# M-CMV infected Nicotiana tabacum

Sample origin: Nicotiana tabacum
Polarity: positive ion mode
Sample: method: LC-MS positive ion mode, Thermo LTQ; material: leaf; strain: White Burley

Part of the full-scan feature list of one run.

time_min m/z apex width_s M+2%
1.15 119.1 4.9e4 2 -
1.15 215.2 4.2e4 1 -
1.15 147.2 1.9e4 2 -
1.15 491.2 1.8e4 1 -
1.15 229.1 5.5e4 2 30
1.15 286.1 3.3e4 2 -
1.15 624.2 2.0e4 2 -
1.16 589.0 6.5e4 2 -
1.16 314.2 4.6e4 2 -
1.16 211.3 1.4e4 2 -
1.17 347.2 2.2e4 3 -
1.17 393.3 1.4e4 2 -
1.17 440.8 4.0e4 7 -
1.17 209.1 2.0e4 8 -
1.17 359.1 1.5e4 4 -
1.18 235.3 5.5e4 3 -
1.18 166.1 2.0e4 6 -
1.19 247.1 1.5e4 8 -
1.20 237.0 2.4e4 6 -
1.21 80.2 2.4e4 3 -
1.23 360.3 3.7e4 3 -
1.23 589.5 2.1e4 4 -
1.23 213.0 2.1e4 5 -
1.23 591.0 1.4e4 3 -
1.24 120.1 1.5e4 13 -
1.24 245.6 1.5e4 4 -
1.25 82.9 4.4e4 6 -
1.25 110.1 2.3e4 10 -
1.25 321.3 1.4e4 2 -
1.26 110.8 7.1e4 8 -
1.26 144.1 3.3e4 2 -
1.26 215.1 1.8e4 5 -
1.27 138.1 2.8e4 3 -
1.27 190.1 2.2e4 3 -
1.27 353.9 1.5e4 4 -
1.27 170.1 4.6e4 3 -
1.27 316.1 4.1e4 2 -
1.27 172.1 3.8e4 4 -
1.27 193.1 2.1e4 4 -
1.28 224.1 2.4e4 9 -
1.28 513.4 2.3e4 2 -
1.29 95.7 6.2e4 3 -
1.29 399.8 1.9e4 2 -
1.29 292.1 1.8e4 7 -
1.29 346.3 1.7e4 2 -
1.29 402.4 2.4e4 2 -
1.29 344.1 1.9e4 2 -
1.30 160.2 3.5e4 4 -
1.30 297.2 2.1e4 2 -
1.31 341.2 3.4e4 2 -
1.31 101.0 2.0e4 17 -
1.31 227.1 1.8e4 9 -
1.31 129.2 1.8e4 4 -
1.31 256.1 7.5e4 2 -
1.31 245.1 2.5e4 2 -
1.31 152.1 2.5e4 6 -
1.32 206.1 5.4e4 2 -
1.32 107.0 3.5e4 2 -
1.32 233.2 2.6e4 3 -
1.32 340.4 2.6e4 2 -
1.32 266.1 2.0e4 5 -
1.32 338.3 1.8e4 2 -
1.32 307.0 1.6e4 2 -
1.33 322.0 5.8e4 2 -
1.33 322.9 5.6e4 2 -
1.33 289.9 5.0e4 2 -
1.33 267.0 4.2e4 2 -
1.33 289.1 2.0e4 2 -
1.33 288.1 1.5e4 5 -
1.33 439.1 5.2e4 3 -
1.33 259.1 3.1e4 2 -
1.33 410.9 2.0e4 2 -
1.33 291.0 1.9e4 2 -
1.33 234.9 1.5e4 3 -
1.33 339.5 1.5e4 3 -
1.35 324.9 7.5e4 2 -
1.35 274.1 2.8e4 3 -
1.35 342.0 2.0e4 4 -
1.35 295.2 1.5e4 7 -
1.35 220.1 1.5e4 4 -
1.35 214.3 1.4e4 2 -
1.35 241.2 3.5e4 13 -
1.35 175.1 1.7e4 3 -
1.36 460.4 2.3e4 2 -
1.36 348.1 1.5e4 2 -
1.37 249.2 4.7e4 2 -
1.37 208.2 3.3e4 2 -
1.37 794.0 2.7e4 1 -
1.37 194.1 2.1e4 9 -
1.37 366.3 1.8e4 2 -
1.37 121.1 1.7e4 17 -
1.37 331.0 1.4e4 4 -
1.37 378.0 1.4e4 3 -
1.37 270.1 5.0e4 2 -
1.37 416.1 3.2e4 2 22
1.37 275.0 2.8e4 2 -
1.37 211.0 2.6e4 2 -
1.37 319.1 2.4e4 2 -
1.38 429.2 6.9e4 1 -
1.38 363.1 3.3e4 2 -
